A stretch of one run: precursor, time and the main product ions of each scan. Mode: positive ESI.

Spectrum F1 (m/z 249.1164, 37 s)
82.9776 [4]  100.9874 [3]
106.9934 [3]  123.0225 [3]
125.0023 [3]  126.0443 [8]
127.0334 [3]  135.0495 [13]
138.9960 [3]  145.0153 [5]
152.0600 [8]  158.0922 [3]
159.0072 [3]  161.0633 [8]
163.0240 [19]  181.0353 [7]
186.0038 [4]  189.0423 [8]
190.0787 [3]  190.1203 [4]
207.0560 [9]  209.0795 [3]
221.0624 [5]  225.0630 [15]
227.1098 [3]  233.0645 [8]
242.1360 [4]  249.1171 [100]

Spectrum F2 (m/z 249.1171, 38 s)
94.0761 [2]  95.0817 [2]
119.0008 [3]  125.0034 [6]
129.0633 [4]  135.0819 [2]
147.1089 [2]  151.0402 [4]
161.0641 [8]  162.9833 [2]
163.0295 [10]  163.1073 [3]
164.0372 [3]  171.0483 [5]
181.0341 [2]  185.0303 [3]
189.0435 [7]  192.0918 [3]
196.0823 [4]  203.0498 [4]
207.0531 [8]  209.0479 [5]
219.9385 [3]  225.0676 [5]
227.1059 [3]  233.0867 [2]
241.0594 [3]  249.1190 [100]

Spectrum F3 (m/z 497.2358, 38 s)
437.2360 [17]  438.2387 [4]
495.2403 [100]  497.2359 [66]

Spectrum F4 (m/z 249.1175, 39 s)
98.0591 [3]  118.9948 [7]
121.0664 [3]  128.0471 [3]
139.0484 [6]  143.0288 [7]
148.0636 [7]  148.9789 [7]
161.0654 [13]  170.0673 [5]
181.0381 [10]  183.0726 [7]
189.0185 [8]  205.0316 [4]
205.0893 [7]  207.0531 [4]
211.1114 [5]  217.9978 [4]
220.0336 [4]  221.0667 [6]
222.0179 [4]  225.0662 [18]
233.0712 [3]  238.0330 [5]
249.1183 [100]

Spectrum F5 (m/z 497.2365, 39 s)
393.2184 [2]  437.2345 [20]
438.2414 [2]  495.2414 [100]
497.2340 [70]

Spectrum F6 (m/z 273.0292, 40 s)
114.9690 [34]  118.9434 [23]
119.9512 [23]  121.0639 [23]
123.9444 [19]  128.9486 [30]
129.0515 [14]  132.0749 [23]
135.9469 [13]  136.9557 [32]
144.9975 [13]  146.9644 [15]
163.0309 [22]  181.0371 [17]
188.0733 [25]  189.0240 [21]
193.9466 [16]  194.0992 [13]
205.0179 [24]  207.0531 [14]
208.0790 [16]  233.0692 [22]
249.1121 [21]  251.0174 [38]
251.0826 [28]  270.0195 [17]
271.1323 [100]  271.1759 [17]

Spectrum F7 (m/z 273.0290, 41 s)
74.9525 [15]  83.9260 [9]
102.9453 [19]  114.9703 [16]
119.9492 [30]  121.0637 [12]
136.9516 [16]  139.0574 [9]
146.9627 [11]  151.1240 [9]
161.0345 [11]  176.9657 [12]
182.9458 [14]  183.0321 [18]
196.0824 [9]  201.0428 [10]
204.0116 [12]  205.0175 [35]
205.0941 [18]  207.0583 [11]
214.0491 [9]  222.0176 [12]
223.0211 [17]  233.0085 [14]
250.0155 [31]  251.0205 [41]
251.0802 [13]  271.1288 [100]

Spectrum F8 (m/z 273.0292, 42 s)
118.9401 [8]  121.0676 [9]
125.9696 [7]  126.0466 [7]
133.0877 [7]  136.9509 [8]
142.0967 [8]  149.0950 [7]
158.9611 [9]  163.0275 [13]
176.9723 [7]  179.9723 [9]
181.0381 [15]  189.0428 [7]
201.0447 [8]  205.0904 [13]
205.7716 [8]  207.0567 [16]
223.0225 [9]  232.0147 [7]
233.0715 [15]  235.9984 [7]
249.1188 [14]  250.0178 [9]
251.0189 [14]  251.0804 [11]
271.1311 [100]  271.1857 [19]

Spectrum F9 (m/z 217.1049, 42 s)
84.9585 [10]  89.0594 [13]
102.0573 [10]  106.9622 [10]
111.0385 [9]  122.0408 [19]
124.1178 [12]  147.1146 [15]
147.9975 [10]  153.0159 [30]
170.0678 [35]  173.0798 [58]
179.0272 [22]  182.9162 [18]
189.0477 [17]  191.9764 [16]
197.0684 [15]  199.1029 [10]
207.0526 [16]  212.9333 [13]
217.1026 [100]

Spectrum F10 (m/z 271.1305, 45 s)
89.0557 [4]  107.0036 [4]
114.9731 [4]  119.9702 [4]
124.9895 [4]  128.9856 [4]
145.0169 [7]  149.0617 [5]
151.0756 [4]  151.9960 [4]
154.0671 [5]  161.0658 [13]
162.9585 [4]  163.0299 [5]
174.0717 [8]  181.0382 [14]
182.0290 [5]  184.1352 [4]
206.1572 [4]  207.0531 [19]
208.0582 [5]  213.0798 [4]
229.1043 [4]  231.9781 [6]
249.1248 [6]  250.1171 [8]
251.0798 [18]  271.1297 [100]

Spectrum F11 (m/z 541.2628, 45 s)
481.2623 [12]  482.2730 [4]
498.4909 [2]  539.2663 [93]
541.2604 [100]

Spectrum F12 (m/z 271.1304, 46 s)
95.0862 [3]  111.8670 [3]
112.9765 [3]  118.0632 [4]
118.9999 [2]  120.0776 [3]
131.0618 [3]  145.0153 [3]
146.1028 [2]  147.0338 [2]
151.1207 [5]  161.0646 [8]
163.0265 [5]  174.0744 [4]
177.1075 [2]  181.0376 [8]
185.9993 [3]  187.0109 [5]
207.0501 [11]  219.0197 [3]
225.0742 [6]  227.1037 [5]
228.9811 [3]  233.0677 [5]
236.8460 [2]  251.0904 [5]
264.9052 [3]  271.1300 [100]

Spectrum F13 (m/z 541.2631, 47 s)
481.2596 [14]  482.2735 [3]
539.2676 [100]  541.2635 [93]

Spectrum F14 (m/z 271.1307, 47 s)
86.0932 [3]  100.9908 [7]
117.0684 [3]  119.0013 [3]
121.0636 [7]  126.0394 [3]
147.0137 [3]  151.1441 [3]
157.0805 [4]  161.0163 [3]
161.0664 [4]  162.0722 [3]
163.0271 [9]  181.0328 [3]
183.0815 [3]  195.0521 [4]
197.0836 [3]  207.0553 [16]
213.0287 [3]  218.0969 [3]
225.0647 [5]  227.1009 [5]
229.0091 [3]  249.0292 [4]
249.1144 [4]  254.9942 [3]
265.0326 [4]  271.1307 [100]

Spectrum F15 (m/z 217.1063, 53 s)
99.9855 [10]  101.0594 [11]
103.0733 [9]  111.0453 [11]
120.0765 [10]  126.9670 [15]
128.9502 [11]  145.0876 [14]
151.9360 [9]  155.0664 [9]
158.0845 [10]  169.9519 [8]
171.0081 [14]  173.0834 [11]
176.9899 [16]  206.0729 [11]
217.1036 [100]

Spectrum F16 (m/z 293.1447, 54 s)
91.0232 [7]  102.0876 [7]
115.9594 [8]  120.0568 [11]
133.0835 [9]  134.9590 [7]
143.0759 [11]  145.0137 [9]
151.0572 [8]  161.0063 [8]
161.0593 [11]  174.0993 [8]
177.1108 [8]  181.0395 [12]
202.1100 [8]  206.1265 [9]
207.0540 [29]  215.1600 [8]
225.0636 [8]  231.0568 [8]
232.0713 [9]  233.0721 [16]
240.1183 [10]  251.0842 [15]
253.1335 [9]  271.1203 [9]
277.1108 [7]  293.1411 [100]

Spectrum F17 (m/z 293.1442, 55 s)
89.0570 [6]  111.0753 [9]
133.0861 [8]  144.0781 [6]
145.0198 [16]  163.0294 [13]
174.0580 [7]  174.0758 [5]
189.0440 [10]  194.0946 [5]
195.0331 [7]  199.0948 [5]
205.0955 [6]  207.0500 [8]
208.0521 [5]  221.1447 [6]
233.0677 [8]  234.0819 [6]
241.0338 [8]  251.0809 [15]
253.1258 [7]  261.1169 [6]
267.8001 [5]  272.1372 [6]
274.0974 [5]  277.0948 [9]
291.1613 [11]  293.1436 [100]

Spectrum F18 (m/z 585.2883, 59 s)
97.9690 [2]  188.9239 [3]
250.9544 [2]  358.1442 [2]
418.8638 [3]  458.2764 [2]
467.4102 [3]  515.9841 [3]
525.2827 [21]  526.2922 [4]
583.2369 [4]  583.2928 [100]
585.2863 [78]

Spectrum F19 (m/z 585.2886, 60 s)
138.0221 [2]  173.1252 [2]
290.9934 [2]  417.8023 [3]
525.2878 [21]  526.2852 [4]
566.4669 [2]  583.2924 [100]
585.2864 [77]

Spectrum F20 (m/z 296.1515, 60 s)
87.0417 [22]  89.0602 [55]
111.0709 [13]  115.9636 [9]
124.0810 [19]  131.0032 [12]
133.0890 [15]  141.0482 [14]
149.1354 [14]  155.0561 [13]
164.0313 [9]  164.0471 [16]
164.1041 [14]  165.0040 [12]
171.0545 [15]  177.1080 [24]
191.0385 [12]  199.0646 [15]
204.9875 [15]  225.0649 [10]
231.0345 [10]  247.2056 [9]
248.9263 [13]  259.0306 [8]
283.1649 [8]  286.8683 [9]
294.1479 [41]  296.1528 [100]

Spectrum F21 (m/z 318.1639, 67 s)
89.0591 [9]  111.1196 [7]
120.0171 [10]  131.0687 [5]
133.0833 [9]  143.8774 [9]
153.0558 [8]  157.1370 [9]
158.9121 [7]  164.1356 [6]
164.9169 [6]  190.9640 [6]
194.9903 [6]  196.1813 [6]
200.0327 [7]  200.1338 [7]
204.0277 [6]  205.0744 [6]
235.9527 [8]  248.0755 [7]
265.0442 [6]  267.0029 [7]
274.1183 [6]  281.0693 [6]
286.0920 [10]  293.9012 [5]
300.1676 [6]  318.1682 [100]

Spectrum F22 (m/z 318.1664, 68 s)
80.0570 [9]  89.0557 [8]
90.0629 [7]  97.9683 [7]
98.0577 [7]  104.9843 [8]
122.0327 [7]  125.0202 [5]
129.1027 [5]  133.0878 [11]
156.0290 [6]  160.1357 [9]
177.1173 [12]  184.9601 [8]
186.0160 [8]  192.8761 [5]
202.1148 [5]  220.8110 [5]
251.0823 [7]  256.2360 [5]
259.8784 [5]  276.8793 [7]
279.8769 [8]  283.1778 [7]
309.3225 [9]  316.2195 [7]
316.2463 [6]  318.1671 [100]

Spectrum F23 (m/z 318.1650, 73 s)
84.0785 [5]  89.0592 [12]
95.0830 [5]  96.0480 [5]
102.0672 [8]  119.0857 [7]
121.0635 [7]  133.0804 [5]
135.0984 [5]  145.0987 [5]
147.0065 [8]  157.1336 [6]
161.0385 [4]  166.0856 [6]
168.9919 [6]  171.1436 [5]
175.9843 [6]  183.1480 [9]
189.0319 [8]  226.9669 [6]
231.1530 [6]  242.8909 [5]
253.0914 [5]  255.2287 [6]
267.8877 [9]  267.9696 [6]
271.9791 [7]  318.1645 [100]

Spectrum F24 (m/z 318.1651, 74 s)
80.0527 [3]  86.0969 [3]
89.0583 [28]  111.0918 [3]
117.9983 [3]  120.0805 [3]
121.0650 [3]  127.0503 [4]
133.0843 [8]  135.0614 [4]
144.0712 [3]  183.0714 [3]
187.0694 [4]  191.0034 [4]
207.0573 [4]  216.9645 [3]
229.0239 [3]  248.9034 [3]
253.0824 [3]  275.9824 [3]
293.8982 [3]  294.0109 [3]
295.9069 [3]  303.1967 [3]
304.3702 [3]  315.1563 [3]
316.1596 [10]  318.1669 [100]

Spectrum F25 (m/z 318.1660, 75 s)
89.0596 [13]  107.0699 [8]
111.0707 [11]  120.0788 [10]
121.1013 [5]  133.0822 [9]
136.0739 [6]  149.0949 [11]
155.0828 [10]  173.1280 [12]
183.0708 [8]  197.1839 [10]
201.0034 [10]  207.0545 [12]
207.8935 [8]  218.1727 [12]
222.8482 [6]  223.0273 [10]
225.0586 [8]  236.1262 [9]
249.9124 [9]  263.1963 [8]
276.7757 [6]  283.0090 [8]
288.9337 [7]  295.2625 [6]
316.1613 [15]  318.1679 [100]

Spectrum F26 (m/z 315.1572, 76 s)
89.0560 [4]  111.0900 [4]
121.0886 [5]  129.0510 [4]
133.0875 [16]  139.0526 [5]
146.0567 [7]  148.0556 [5]
163.0288 [21]  167.0192 [6]
173.0827 [4]  177.1134 [5]
181.0355 [7]  183.0757 [14]
189.0430 [5]  205.0957 [4]
206.0865 [5]  207.0518 [12]
231.0537 [5]  233.0701 [9]
251.0791 [15]  251.1174 [5]
252.0788 [5]  276.1156 [5]
277.0930 [7]  291.9028 [5]
293.1331 [5]  315.1560 [100]

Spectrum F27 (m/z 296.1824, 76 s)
80.0549 [12]  81.0701 [12]
87.0444 [14]  89.0587 [100]
90.0648 [14]  102.0670 [13]
124.0825 [60]  133.0833 [76]
134.0901 [14]  147.0107 [16]
147.9646 [11]  155.0987 [24]
156.1398 [10]  161.0648 [11]
168.1055 [12]  176.0984 [10]
177.1111 [44]  185.9293 [10]
191.9448 [11]  199.1236 [13]
231.1451 [11]  248.9019 [9]
257.2409 [9]  257.7619 [10]
260.0294 [10]  261.1030 [12]
271.8505 [9]  276.1537 [9]

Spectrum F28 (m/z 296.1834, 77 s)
80.0549 [16]  87.0454 [6]
89.0601 [100]  91.0619 [4]
91.0756 [3]  102.0649 [9]
107.0668 [3]  111.0794 [5]
115.0891 [3]  124.0842 [11]
128.0643 [3]  133.0847 [75]
134.0868 [6]  138.9482 [4]
145.0190 [4]  177.1160 [15]
191.0836 [3]  199.1282 [5]
202.1111 [3]  206.1309 [4]
213.1217 [3]  222.1411 [4]
229.1247 [4]  249.0724 [4]
249.1795 [3]  265.1668 [7]
269.0182 [3]  283.1695 [3]

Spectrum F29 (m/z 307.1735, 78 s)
87.0406 [28]  89.0602 [91]
93.0684 [17]  95.0831 [22]
107.0661 [26]  133.0858 [100]
136.0798 [29]  141.0916 [22]
144.0773 [27]  156.0731 [30]
164.0521 [16]  176.0141 [19]
193.0657 [52]  194.9473 [27]
196.8718 [16]  201.1778 [16]
202.1040 [21]  205.1323 [24]
215.9000 [22]  234.8799 [17]
237.8831 [20]  263.1113 [18]
263.9041 [45]  265.1524 [20]
265.8988 [17]  269.0084 [21]
285.1199 [39]  305.1568 [30]

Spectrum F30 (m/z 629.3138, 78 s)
219.1352 [3]  305.1459 [3]
356.8059 [2]  393.1346 [2]
413.1003 [2]  445.7302 [2]
465.3850 [3]  480.2846 [2]
492.7983 [3]  543.7672 [2]
551.8648 [2]  553.0201 [3]
569.3115 [12]  570.3124 [4]
580.1343 [3]  627.3209 [100]
629.3110 [68]

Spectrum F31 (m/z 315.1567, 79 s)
89.0582 [4]  100.9872 [5]
102.0690 [5]  120.0835 [4]
124.0792 [5]  133.0867 [9]
136.1131 [4]  139.0495 [4]
145.0187 [9]  149.0579 [4]
160.9893 [4]  161.0601 [9]
163.0146 [4]  163.0327 [5]
179.8227 [4]  181.0387 [6]
187.1046 [4]  193.0691 [5]
207.0521 [14]  227.1014 [4]
251.0766 [10]  258.0952 [4]
259.0845 [6]  273.8864 [5]
277.0912 [6]  291.9138 [4]
293.1458 [9]  315.1560 [100]

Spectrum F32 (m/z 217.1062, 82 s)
81.0684 [12]  85.1022 [11]
86.0971 [12]  92.8985 [9]
99.9872 [14]  106.0715 [9]
118.9049 [5]  140.9864 [14]
155.0700 [12]  174.0413 [19]
174.9427 [10]  189.9835 [10]
194.9534 [13]  195.0306 [10]
215.0914 [15]  217.1034 [100]

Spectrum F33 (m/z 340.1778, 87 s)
89.0598 [3]  90.0607 [4]
118.9419 [4]  119.0607 [3]
133.0885 [7]  134.0897 [4]
138.9543 [3]  141.9556 [5]
146.0628 [5]  163.0175 [2]
168.0993 [5]  184.9527 [4]
186.8800 [2]  186.9360 [4]
187.0213 [2]  201.1394 [4]
205.0208 [3]  213.2368 [3]
255.9816 [3]  283.0979 [3]
301.8522 [2]  303.1152 [3]
304.1653 [3]  318.0371 [3]
329.8534 [4]  337.6702 [4]
338.1900 [9]  340.1781 [100]

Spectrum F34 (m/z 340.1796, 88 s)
89.0653 [2]  97.9656 [3]
123.0568 [2]  124.0774 [5]
133.0858 [8]  133.9711 [3]
137.0558 [2]  162.9237 [2]
172.9450 [3]  177.1097 [3]
198.0348 [2]  198.1834 [3]
198.9472 [5]  204.9465 [3]
221.1407 [2]  234.8413 [3]
243.8987 [4]  254.8994 [4]
258.1215 [4]  263.0575 [4]
289.0602 [3]  302.8083 [3]
314.3019 [3]  318.3632 [4]
338.1678 [4]  338.2089 [5]
338.3346 [2]  340.1786 [100]

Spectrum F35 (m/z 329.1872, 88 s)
89.0591 [100]  110.0836 [14]
121.0394 [14]  144.0785 [34]
153.9587 [13]  156.9951 [7]
166.0905 [35]  167.0944 [9]
171.0618 [11]  177.1103 [9]
209.8733 [8]  213.9957 [10]
214.0543 [9]  221.1267 [10]
226.8878 [16]  234.9526 [17]
254.0281 [8]  262.9048 [13]
263.9063 [16]  267.2062 [17]
279.3405 [7]  282.9225 [10]
284.1742 [11]  284.8997 [11]
286.2846 [8]  312.6876 [10]
313.3857 [9]  327.1535 [18]

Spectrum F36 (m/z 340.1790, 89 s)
84.9582 [3]  87.0458 [3]
107.0718 [2]  127.9933 [2]
131.0837 [3]  133.0811 [4]
134.0852 [3]  137.0453 [2]
138.1076 [2]  144.0754 [3]
164.1061 [3]  170.0708 [2]
185.9238 [3]  194.1178 [3]
202.1017 [4]  208.1356 [3]
221.1332 [3]  222.0656 [4]
227.9742 [2]  279.8342 [3]
292.0241 [3]  294.9649 [3]
298.8506 [2]  310.9066 [2]
319.9101 [3]  337.6581 [3]
338.1629 [3]  340.1799 [100]

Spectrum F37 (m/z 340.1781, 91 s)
89.0609 [9]  131.0694 [3]
134.0912 [4]  139.0508 [3]
175.0968 [4]  176.1160 [4]
176.1398 [4]  185.0295 [2]
188.0166 [3]  193.0356 [5]
195.8771 [4]  206.0917 [3]
207.0492 [4]  207.8744 [3]
225.1243 [4]  226.9167 [3]
235.9950 [3]  240.9483 [3]
242.0782 [3]  258.1958 [2]
276.8631 [4]  279.0428 [3]
305.1262 [2]  311.1803 [3]
334.1763 [3]  338.0810 [4]
338.2899 [2]  340.1776 [100]

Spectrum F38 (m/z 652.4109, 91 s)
89.0594 [29]  92.0569 [7]
131.0721 [9]  133.0872 [100]
133.9641 [7]  134.0894 [9]
147.0633 [15]  176.0989 [8]
177.1115 [47]  219.1192 [9]
221.1350 [40]  237.1289 [8]
243.1113 [7]  294.1754 [8]
309.1948 [7]  310.1935 [8]
318.8548 [7]  343.3960 [11]
379.9279 [8]  397.2400 [21]
471.8493 [9]  529.7795 [8]
635.3845 [88]  636.4029 [15]
637.3844 [12]  638.4021 [7]
640.1703 [8]  652.4145 [66]

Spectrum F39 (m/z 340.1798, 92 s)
89.0598 [5]  104.0718 [2]
111.0710 [2]  114.9475 [1]
124.0784 [2]  133.0847 [8]
134.0887 [2]  135.0893 [2]
144.0810 [2]  155.9779 [2]
164.0691 [2]  165.0678 [1]
193.0847 [1]  200.1183 [1]
207.0281 [2]  218.1342 [2]
218.9960 [2]  222.0850 [1]
225.0232 [2]  304.8852 [2]
313.1714 [2]  314.1400 [1]
325.1805 [1]  329.1937 [2]
331.2083 [2]  338.1639 [4]
338.6786 [2]  340.1785 [100]

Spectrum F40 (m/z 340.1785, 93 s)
80.0554 [2]  89.0608 [9]
90.0623 [2]  97.0770 [2]
102.0696 [2]  103.0812 [2]
103.9103 [1]  133.0858 [6]
137.0472 [2]  149.9866 [3]
151.0419 [1]  168.9231 [2]
177.1007 [2]  181.0377 [2]
182.0769 [2]  186.1164 [2]
219.1365 [2]  221.0970 [1]
231.0824 [2]  235.0714 [1]
253.0440 [2]  267.1260 [2]
291.8582 [1]  293.0685 [2]
300.2536 [2]  303.1394 [2]
338.1730 [6]  340.1775 [100]

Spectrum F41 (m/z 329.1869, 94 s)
80.0557 [33]  84.0023 [52]
89.0563 [81]  90.0644 [45]
103.0560 [35]  105.0534 [25]
107.0686 [34]  111.0809 [24]
124.0803 [30]  133.0852 [100]
134.0902 [48]  141.1252 [31]
165.0893 [26]  165.1150 [38]
173.0779 [25]  188.9223 [27]
210.1147 [34]  226.8945 [32]
229.0437 [29]  250.0228 [26]
256.1405 [57]  263.8696 [35]
263.9179 [47]  265.8809 [30]
268.2292 [25]  280.9211 [29]
288.9347 [31]  327.2338 [45]

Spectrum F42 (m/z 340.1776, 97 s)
82.0744 [1]  89.0581 [2]
102.0651 [2]  107.0690 [1]
113.9736 [2]  131.0896 [2]
134.0811 [1]  145.0152 [1]
149.9363 [1]  157.0788 [2]
157.9982 [1]  164.0592 [2]
182.0414 [2]  194.1096 [1]
207.0231 [2]  210.9219 [2]
215.0861 [2]  219.0881 [2]
233.0466 [1]  244.8347 [1]
248.0840 [1]  262.9322 [1]
281.0930 [1]  291.8970 [2]
298.8738 [1]  315.6603 [2]
331.2138 [2]  340.1777 [100]

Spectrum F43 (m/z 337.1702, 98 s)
81.0722 [9]  89.0582 [11]
124.0766 [8]  126.0464 [8]
131.0025 [7]  133.0866 [13]
144.0753 [7]  145.0188 [6]
161.0645 [7]  167.0922 [14]
167.1202 [8]  169.0183 [7]
177.1147 [6]  181.0383 [9]
187.1395 [6]  188.1037 [13]
207.0546 [15]  208.0576 [7]
224.1221 [6]  234.0263 [6]
239.0931 [7]  250.1227 [7]
251.0747 [7]  321.1106 [7]
333.1261 [7]  335.1665 [6]
335.1914 [6]  337.1704 [100]

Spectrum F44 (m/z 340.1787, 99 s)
89.0568 [2]  103.0695 [2]
105.0449 [2]  133.0525 [2]
133.0837 [8]  134.0867 [2]
141.1438 [2]  144.0783 [2]
160.0788 [2]  166.0937 [3]
179.0729 [2]  186.9253 [2]
215.0598 [2]  221.1355 [2]
251.0746 [2]  254.0754 [2]
292.8709 [3]  297.8772 [3]
301.1445 [2]  305.1187 [2]
317.1626 [2]  322.1462 [2]
324.9292 [2]  331.2135 [2]
337.6779 [3]  337.7365 [2]
338.1733 [4]  340.1794 [100]

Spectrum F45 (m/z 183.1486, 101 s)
85.0643 [8]  93.0380 [5]
97.9685 [70]  100.9422 [3]
102.9748 [6]  113.9629 [95]
115.8857 [4]  115.9778 [20]
131.9721 [64]  132.9727 [7]
133.9871 [6]  136.0783 [7]
140.9879 [6]  141.9577 [51]
142.9084 [6]  146.9346 [6]
148.9797 [8]  155.9763 [5]
156.1395 [59]  158.9690 [3]
159.8854 [10]  159.9411 [6]
159.9678 [100]  164.9984 [2]
177.9764 [23]  183.1501 [75]

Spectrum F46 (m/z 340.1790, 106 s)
89.0600 [5]  111.0715 [2]
120.0786 [2]  124.0960 [2]
133.0833 [10]  134.0856 [2]
155.9776 [2]  157.0919 [2]
157.9975 [2]  173.9975 [2]
178.1167 [2]  188.1028 [2]
197.0829 [2]  218.1382 [2]
241.1212 [2]  250.1225 [1]
273.9689 [1]  284.1747 [1]
287.0944 [1]  304.1064 [2]
317.0403 [1]  318.1006 [1]
330.9483 [2]  331.2161 [2]
337.6786 [2]  338.1582 [3]
338.2007 [3]  340.1784 [100]

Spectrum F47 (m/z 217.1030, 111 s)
111.0464 [6]  117.9775 [10]
131.9572 [10]  133.9277 [11]
142.0668 [9]  151.9427 [9]
169.9509 [10]  190.9645 [11]
194.9448 [10]  194.9848 [8]
203.9464 [15]  212.0128 [6]
217.1045 [100]

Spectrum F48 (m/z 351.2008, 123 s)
89.0607 [100]  90.0639 [27]
107.0671 [26]  111.0793 [48]
120.0765 [24]  133.0872 [100]
135.1016 [31]  144.0754 [69]
163.0132 [31]  166.0891 [41]
167.0224 [30]  177.1090 [56]
178.1157 [26]  181.9478 [27]
188.1129 [29]  202.1086 [62]
215.9302 [31]  220.9434 [35]
232.1245 [26]  248.1320 [33]
257.1208 [26]  266.1523 [27]
293.2852 [25]  309.1873 [39]
324.4042 [35]  347.1613 [27]
349.3054 [35]  351.2060 [95]

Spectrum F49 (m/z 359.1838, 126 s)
88.9118 [12]  89.0589 [18]
107.0688 [13]  133.0874 [18]
134.0522 [7]  135.1030 [7]
144.0765 [14]  155.1030 [9]
161.0647 [10]  164.9950 [6]
166.0834 [7]  173.0744 [9]
174.0677 [11]  177.1129 [9]
179.0228 [8]  188.0985 [9]
189.0378 [8]  195.1155 [6]
204.0745 [6]  207.0545 [11]
221.1337 [8]  233.0667 [8]
251.0818 [9]  277.0939 [19]
283.1740 [7]  321.1253 [11]
357.1947 [7]  359.1864 [100]

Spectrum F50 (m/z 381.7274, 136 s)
80.0564 [18]  89.0597 [100]
90.0620 [40]  122.0616 [14]
131.0738 [12]  133.0845 [80]
144.0734 [79]  155.9706 [16]
163.0284 [19]  166.0889 [68]
177.1134 [65]  178.1163 [18]
180.8883 [15]  181.0387 [24]
188.1037 [33]  195.0891 [23]
196.0858 [25]  205.0348 [27]
221.1399 [23]  228.1024 [13]
233.1590 [15]  235.1224 [16]
251.0803 [39]  313.2029 [17]
340.1833 [13]  359.1877 [16]
362.2153 [14]  379.2782 [30]

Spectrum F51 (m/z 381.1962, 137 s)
89.0589 [64]  102.0706 [7]
103.0401 [8]  107.0684 [8]
124.0766 [10]  133.0885 [49]
144.0860 [10]  150.0993 [12]
164.1038 [10]  166.0918 [8]
173.0853 [10]  177.1109 [18]
185.1610 [8]  186.1723 [8]
188.1414 [7]  207.1660 [8]
221.1358 [7]  232.1255 [10]
248.1586 [7]  251.0764 [23]
262.1249 [7]  277.0974 [10]
304.1191 [9]  333.2208 [8]
364.1647 [8]  372.1437 [7]
379.2542 [9]  381.1938 [100]

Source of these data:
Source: Homo sapiens
MS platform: maXis
Material: feces (swab extract)
Extract: 90% ethanol
Study: AMG 500 09202016
Repository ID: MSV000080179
